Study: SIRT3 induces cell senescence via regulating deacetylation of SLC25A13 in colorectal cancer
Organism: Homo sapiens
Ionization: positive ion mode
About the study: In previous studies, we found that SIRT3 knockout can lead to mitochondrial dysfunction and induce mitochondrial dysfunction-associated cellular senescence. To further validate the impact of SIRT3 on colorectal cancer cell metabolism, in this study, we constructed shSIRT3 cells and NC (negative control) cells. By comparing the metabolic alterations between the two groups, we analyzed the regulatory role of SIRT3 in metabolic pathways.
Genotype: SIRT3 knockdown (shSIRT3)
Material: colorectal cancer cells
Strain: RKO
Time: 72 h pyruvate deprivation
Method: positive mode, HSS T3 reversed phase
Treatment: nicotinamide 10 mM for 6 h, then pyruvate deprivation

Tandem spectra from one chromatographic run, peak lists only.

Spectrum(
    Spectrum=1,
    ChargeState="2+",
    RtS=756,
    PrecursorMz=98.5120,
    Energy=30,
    mz_values=np.array([148.754, 147.844, 112.864, 109.428, 109.033, 100.112, 100.076, 83.538, 82.029, 81.070, 79.054, 72.045, 71.061, 71.019, 70.065, 69.536, 58.573, 57.045, 56.050, 55.055, 50.300]),
    intensity_values=np.array([70, 67, 68, 72, 69, 66, 665, 69, 72, 999, 395, 111, 98, 109, 595, 70, 65, 160, 118, 121, 62])
)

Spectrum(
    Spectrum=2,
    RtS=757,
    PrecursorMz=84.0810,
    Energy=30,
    mz_values=np.array([84.081, 59.893, 56.050]),
    intensity_values=np.array([915, 61, 999])
)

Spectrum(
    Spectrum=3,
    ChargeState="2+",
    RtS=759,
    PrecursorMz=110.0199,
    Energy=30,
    mz_values=np.array([131.974, 113.964, 98.512, 96.009, 89.507, 87.506, 87.004, 77.999]),
    intensity_values=np.array([140, 238, 246, 144, 40, 49, 999, 91])
)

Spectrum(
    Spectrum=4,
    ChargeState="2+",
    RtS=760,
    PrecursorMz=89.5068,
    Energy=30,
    mz_values=np.array([131.974, 113.964, 96.839, 87.004, 72.081, 72.045, 55.055]),
    intensity_values=np.array([85, 170, 118, 175, 999, 227, 166])
)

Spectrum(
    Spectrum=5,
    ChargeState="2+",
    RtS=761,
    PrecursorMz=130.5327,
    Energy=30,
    mz_values=np.array([167.998, 144.982, 140.951, 132.101, 132.076, 128.951, 126.972, 108.023, 107.517, 97.015, 96.515, 94.012, 90.055, 86.097, 85.048, 85.007, 84.081, 84.045, 82.053, 74.097, 69.199, 57.070]),
    intensity_values=np.array([146, 125, 365, 132, 184, 49, 270, 240, 159, 172, 826, 113, 349, 179, 128, 312, 390, 999, 57, 294, 124, 379])
)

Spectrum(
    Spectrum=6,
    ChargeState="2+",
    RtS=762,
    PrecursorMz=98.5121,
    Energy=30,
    mz_values=np.array([175.531, 102.091, 100.076, 96.842, 96.130, 81.070, 70.066, 68.135, 67.452]),
    intensity_values=np.array([114, 96, 132, 459, 98, 543, 135, 999, 115])
)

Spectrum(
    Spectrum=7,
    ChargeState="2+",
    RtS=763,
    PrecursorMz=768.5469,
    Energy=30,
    mz_values=np.array([783.566, 782.562, 755.534, 754.531, 723.488, 709.419, 695.458, 628.534, 627.530, 599.497, 585.487, 571.466, 341.303, 185.076, 184.073, 162.955, 146.981]),
    intensity_values=np.array([59, 132, 45, 110, 52, 78, 45, 145, 525, 55, 45, 42, 159, 42, 999, 77, 318])
)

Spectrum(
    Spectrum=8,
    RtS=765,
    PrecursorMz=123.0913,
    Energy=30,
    mz_values=np.array([123.091, 103.986, 83.061, 82.066, 80.049]),
    intensity_values=np.array([999, 20, 223, 22, 31])
)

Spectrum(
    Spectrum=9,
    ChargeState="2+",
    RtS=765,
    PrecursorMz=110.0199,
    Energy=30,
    mz_values=np.array([131.974, 113.963, 98.512, 97.010, 96.009, 88.004, 87.506, 87.004, 77.999]),
    intensity_values=np.array([147, 223, 191, 72, 190, 60, 44, 999, 78])
)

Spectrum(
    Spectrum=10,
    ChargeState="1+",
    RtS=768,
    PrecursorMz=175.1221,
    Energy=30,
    mz_values=np.array([175.122, 146.083]),
    intensity_values=np.array([999, 34])
)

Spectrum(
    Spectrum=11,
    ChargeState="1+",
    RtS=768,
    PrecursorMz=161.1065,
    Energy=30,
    mz_values=np.array([161.107, 146.083]),
    intensity_values=np.array([999, 24])
)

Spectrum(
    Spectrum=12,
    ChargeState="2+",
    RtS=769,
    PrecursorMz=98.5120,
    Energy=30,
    mz_values=np.array([168.975, 164.555, 150.615, 149.991, 147.895, 100.076, 82.764, 82.066, 81.070, 81.045, 79.055, 72.045, 71.019, 70.066, 58.066, 58.029, 57.045, 55.055, 51.322, 51.013]),
    intensity_values=np.array([71, 59, 59, 61, 64, 755, 62, 70, 999, 97, 250, 101, 70, 592, 80, 60, 296, 257, 61, 58])
)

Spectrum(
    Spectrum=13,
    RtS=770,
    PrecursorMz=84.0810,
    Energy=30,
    mz_values=np.array([84.081, 62.912, 56.050, 53.003]),
    intensity_values=np.array([999, 56, 881, 84])
)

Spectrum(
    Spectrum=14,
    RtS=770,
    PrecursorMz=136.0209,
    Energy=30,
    mz_values=np.array([136.021, 121.088, 67.055]),
    intensity_values=np.array([999, 176, 35])
)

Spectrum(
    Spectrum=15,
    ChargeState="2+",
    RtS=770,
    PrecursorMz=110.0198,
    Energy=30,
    mz_values=np.array([131.974, 113.964, 98.512, 97.010, 96.009, 88.004, 87.506, 87.004, 77.999]),
    intensity_values=np.array([147, 219, 226, 93, 181, 90, 47, 999, 68])
)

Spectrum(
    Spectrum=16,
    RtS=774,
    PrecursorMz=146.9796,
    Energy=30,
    mz_values=np.array([132.067, 106.065, 79.055]),
    intensity_values=np.array([999, 694, 960])
)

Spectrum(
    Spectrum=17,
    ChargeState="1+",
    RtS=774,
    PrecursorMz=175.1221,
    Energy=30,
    mz_values=np.array([175.122, 146.083]),
    intensity_values=np.array([999, 31])
)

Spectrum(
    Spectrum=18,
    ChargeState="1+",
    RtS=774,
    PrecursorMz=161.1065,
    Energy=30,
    mz_values=np.array([161.107, 146.083]),
    intensity_values=np.array([999, 20])
)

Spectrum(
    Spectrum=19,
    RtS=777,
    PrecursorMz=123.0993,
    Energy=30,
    mz_values=np.array([123.100, 83.061]),
    intensity_values=np.array([999, 185])
)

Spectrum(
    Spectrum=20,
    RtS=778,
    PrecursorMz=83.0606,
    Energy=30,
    mz_values=np.array([83.061, 67.672, 67.668, 56.050, 55.055]),
    intensity_values=np.array([999, 83, 58, 303, 16])
)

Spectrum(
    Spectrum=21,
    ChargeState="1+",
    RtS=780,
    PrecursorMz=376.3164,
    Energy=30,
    mz_values=np.array([376.317, 89.060, 67.919]),
    intensity_values=np.array([999, 9, 21])
)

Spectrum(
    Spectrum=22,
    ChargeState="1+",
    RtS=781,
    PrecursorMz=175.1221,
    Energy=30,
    mz_values=np.array([175.122, 146.083]),
    intensity_values=np.array([999, 32])
)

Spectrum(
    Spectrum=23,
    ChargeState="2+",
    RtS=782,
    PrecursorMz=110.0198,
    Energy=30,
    mz_values=np.array([131.974, 113.964, 98.512, 97.010, 96.009, 89.507, 88.004, 87.506, 87.004, 77.999]),
    intensity_values=np.array([150, 233, 238, 118, 160, 46, 119, 61, 999, 90])
)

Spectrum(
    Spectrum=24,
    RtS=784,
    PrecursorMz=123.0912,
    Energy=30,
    mz_values=np.array([123.091, 83.061, 80.050]),
    intensity_values=np.array([999, 215, 37])
)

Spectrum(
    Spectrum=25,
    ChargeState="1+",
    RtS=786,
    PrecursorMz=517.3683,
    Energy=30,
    mz_values=np.array([517.369, 459.245, 313.273, 146.981, 86.097]),
    intensity_values=np.array([999, 20, 13, 25, 8])
)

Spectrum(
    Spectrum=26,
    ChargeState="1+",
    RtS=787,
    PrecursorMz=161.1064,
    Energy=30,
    mz_values=np.array([161.107, 146.083]),
    intensity_values=np.array([999, 18])
)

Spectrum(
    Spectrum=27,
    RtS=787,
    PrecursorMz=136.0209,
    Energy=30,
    mz_values=np.array([136.021, 121.088, 107.073, 67.972, 67.055]),
    intensity_values=np.array([999, 178, 31, 30, 44])
)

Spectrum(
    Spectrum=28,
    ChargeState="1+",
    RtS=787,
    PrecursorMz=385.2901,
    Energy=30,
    mz_values=np.array([385.290, 368.259, 352.307, 340.302, 299.275, 110.104, 109.101, 81.070, 69.070]),
    intensity_values=np.array([999, 6, 11, 6, 6, 5, 7, 6, 6])
)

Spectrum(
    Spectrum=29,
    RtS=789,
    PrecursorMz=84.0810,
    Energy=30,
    mz_values=np.array([84.081, 79.415, 58.506, 56.349, 56.050]),
    intensity_values=np.array([999, 56, 55, 52, 717])
)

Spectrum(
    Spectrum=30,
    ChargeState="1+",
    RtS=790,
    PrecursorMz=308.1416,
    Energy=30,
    mz_values=np.array([308.293, 308.215, 308.142, 308.083, 308.068]),
    intensity_values=np.array([49, 8, 999, 5, 7])
)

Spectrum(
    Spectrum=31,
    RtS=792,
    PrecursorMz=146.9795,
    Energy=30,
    mz_values=np.array([132.068, 123.964, 106.065, 79.055]),
    intensity_values=np.array([659, 999, 365, 570])
)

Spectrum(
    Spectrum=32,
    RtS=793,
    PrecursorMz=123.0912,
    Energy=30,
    mz_values=np.array([123.091, 83.061, 59.081]),
    intensity_values=np.array([999, 160, 20])
)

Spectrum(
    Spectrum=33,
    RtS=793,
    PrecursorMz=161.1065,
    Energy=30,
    mz_values=np.array([161.107, 146.083]),
    intensity_values=np.array([999, 19])
)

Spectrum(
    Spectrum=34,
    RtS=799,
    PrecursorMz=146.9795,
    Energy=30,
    mz_values=np.array([132.068, 123.964, 106.065, 79.055]),
    intensity_values=np.array([691, 999, 514, 930])
)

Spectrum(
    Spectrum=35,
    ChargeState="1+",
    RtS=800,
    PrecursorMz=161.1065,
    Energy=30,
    mz_values=np.array([161.107, 146.083]),
    intensity_values=np.array([999, 22])
)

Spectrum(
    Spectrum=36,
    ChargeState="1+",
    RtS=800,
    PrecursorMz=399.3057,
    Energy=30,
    mz_values=np.array([399.306, 73.029]),
    intensity_values=np.array([999, 8])
)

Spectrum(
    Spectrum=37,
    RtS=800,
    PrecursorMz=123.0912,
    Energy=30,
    mz_values=np.array([123.091, 83.061, 82.065, 80.050, 68.928]),
    intensity_values=np.array([999, 203, 19, 20, 106])
)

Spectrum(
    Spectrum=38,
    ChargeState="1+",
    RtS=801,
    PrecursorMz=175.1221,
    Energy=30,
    mz_values=np.array([175.122, 146.083]),
    intensity_values=np.array([999, 31])
)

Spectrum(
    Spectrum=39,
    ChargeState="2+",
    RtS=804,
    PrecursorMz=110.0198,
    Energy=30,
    mz_values=np.array([154.990, 131.974, 113.964, 110.020, 98.512, 97.010, 96.009, 88.004, 87.506, 87.004, 77.999]),
    intensity_values=np.array([42, 146, 245, 47, 256, 56, 170, 70, 54, 999, 89])
)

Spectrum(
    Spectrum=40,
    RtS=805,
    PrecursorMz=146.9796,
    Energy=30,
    mz_values=np.array([132.067, 123.964, 106.065, 79.055, 67.943]),
    intensity_values=np.array([787, 999, 575, 933, 766])
)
